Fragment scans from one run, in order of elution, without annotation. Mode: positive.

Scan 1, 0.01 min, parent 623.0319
623.032:100 540.005:86 477.989:37 558.016:33 475.994:30 393.972:26 351.957:13 455.988:13 541.004:12 413.974:11 353.955:10 269.937:10 415.972:9 457.984:9 291.941:8 333.944:8 331.954:8 290.928:8 559.013:8 478.991:7 289.943:7 435.978:7 373.960:6 352.948:5 123.999:5 394.965:5 476.998:5 125.988:5

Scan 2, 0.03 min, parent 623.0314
623.033:100 540.007:93 477.987:43 558.016:28 475.994:20 393.971:17 351.961:15 331.951:15 455.986:12 415.971:12 541.007:10 457.986:9 413.973:9 289.942:8 494.003:8 395.964:7 353.960:7 329.956:7 371.965:6 333.946:6 206.970:6 291.941:6 433.982:6 267.950:6 311.946:6 309.951:5 287.947:5 476.989:5

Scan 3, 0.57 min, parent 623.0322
623.030:100 540.006:86 558.016:43 477.990:39 393.971:27 455.988:26 475.993:26 351.960:13 413.976:13 415.974:11 289.944:11 395.968:9 333.951:9 353.957:7 416.954:7 540.084:7 391.978:7 541.008:7 311.943:7 204.972:6 331.955:6 270.981:6 287.948:6 292.921:6 125.992:5 290.923:5 411.981:5 478.986:5

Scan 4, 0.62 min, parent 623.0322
540.006:100 623.033:95 558.014:40 477.991:38 455.987:23 475.994:23 393.973:23 413.979:18 415.969:17 541.011:11 331.954:9 559.019:9 354.941:9 125.991:9 351.965:8 269.938:8 457.984:7 519.995:7 248.977:7 291.940:6 353.956:6 352.949:6 185.949:6 289.945:6 292.931:6 478.991:6 311.948:5 478.047:5

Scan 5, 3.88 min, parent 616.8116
333.153:100 136.077:84 242.146:76 147.079:70 198.129:69 453.179:61 86.100:60 130.054:59 341.138:58 126.064:55 300.183:52 517.051:49 296.191:48 456.962:47 300.121:46 401.193:46 121.083:45 334.161:45 341.226:44 268.157:43 400.206:43 377.040:42 539.012:42 120.079:42 148.110:42 157.077:42 343.223:42 577.081:42

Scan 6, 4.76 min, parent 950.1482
329.126:100 330.127:33 644.012:19 220.127:13 803.918:12 173.055:12 327.145:12 602.004:11 739.240:11 199.174:11 543.794:11 322.212:10 333.235:10 329.071:10 329.713:10 830.358:9 830.776:9 373.055:9 510.054:8 645.040:8 552.791:8 571.098:8 755.313:8 447.013:8 830.655:8 325.371:8 648.911:8 722.932:8

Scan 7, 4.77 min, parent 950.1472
329.126:100 330.127:22 644.017:20 330.172:15 219.055:14 610.009:14 151.040:13 460.999:13 218.864:13 740.943:13 714.146:12 661.014:12 330.038:12 504.953:12 455.984:11 592.201:10 127.034:10 644.387:10 775.518:9 293.147:9 402.240:9 327.177:9 328.152:9 893.868:9 250.121:9 333.173:9 555.243:9 475.005:8

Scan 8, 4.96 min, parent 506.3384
506.341:100 308.915:31 262.790:28 298.189:27 215.974:27 80.948:26 202.103:23 259.072:23 113.064:23 387.190:22 323.166:22 394.970:20 313.945:20 359.241:20 376.836:20 286.017:20 467.806:19 369.001:19 195.030:18 399.979:18 257.861:17 299.801:17 320.862:17 367.216:17 445.234:17 451.121:17 149.014:17 193.960:17

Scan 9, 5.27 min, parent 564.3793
564.378:100 97.994:61 295.179:59 82.978:58 98.991:57 463.016:55 244.954:54 266.162:53 274.970:51 388.991:49 415.067:49 187.078:47 239.143:47 250.102:47 328.210:44 344.882:44 262.964:42 221.060:41 184.135:41 380.972:41 174.999:39 263.074:39 487.345:39 365.808:38 436.938:36 559.072:34 307.229:33 460.227:33

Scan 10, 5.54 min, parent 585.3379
216.122:100 371.216:38 324.220:29 585.331:24 159.061:20 123.116:18 202.107:16 372.228:15 176.094:12 217.123:12 538.339:11 115.021:10 219.140:10 115.036:10 97.054:9 203.116:9 414.978:9 337.151:9 305.118:8 79.054:8 159.081:8 284.191:8 102.091:8 435.020:8 264.068:8 145.044:8 49.901:7 347.890:7

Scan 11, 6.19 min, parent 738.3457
437.194:100 438.196:42 324.139:15 592.366:12 320.904:10 440.208:10 439.199:10 437.141:10 116.963:9 136.946:9 478.555:9 644.006:9 645.003:9 119.088:9 647.013:9 178.877:9 321.175:9 120.895:8 346.034:8 123.115:8 184.081:8 176.039:8 335.987:8 635.052:8 498.186:8 207.250:7 415.176:7 486.209:7

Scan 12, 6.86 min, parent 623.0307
623.034:100 540.005:95 477.991:41 558.016:37 393.973:36 415.974:27 475.994:22 455.986:21 287.947:18 541.008:17 413.973:17 395.964:15 289.942:14 352.945:13 457.985:13 333.946:12 311.949:12 351.960:12 479.004:10 331.952:9 307.949:9 269.935:8 125.990:8 332.943:8 247.933:8 292.917:7 349.956:7 477.011:7

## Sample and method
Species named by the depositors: Homo sapiens
Instrument: maXis
Preparation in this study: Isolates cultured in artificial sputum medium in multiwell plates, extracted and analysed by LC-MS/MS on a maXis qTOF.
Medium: artificial sputum medium
Material: culture
Dataset: CF Strains ASM Media
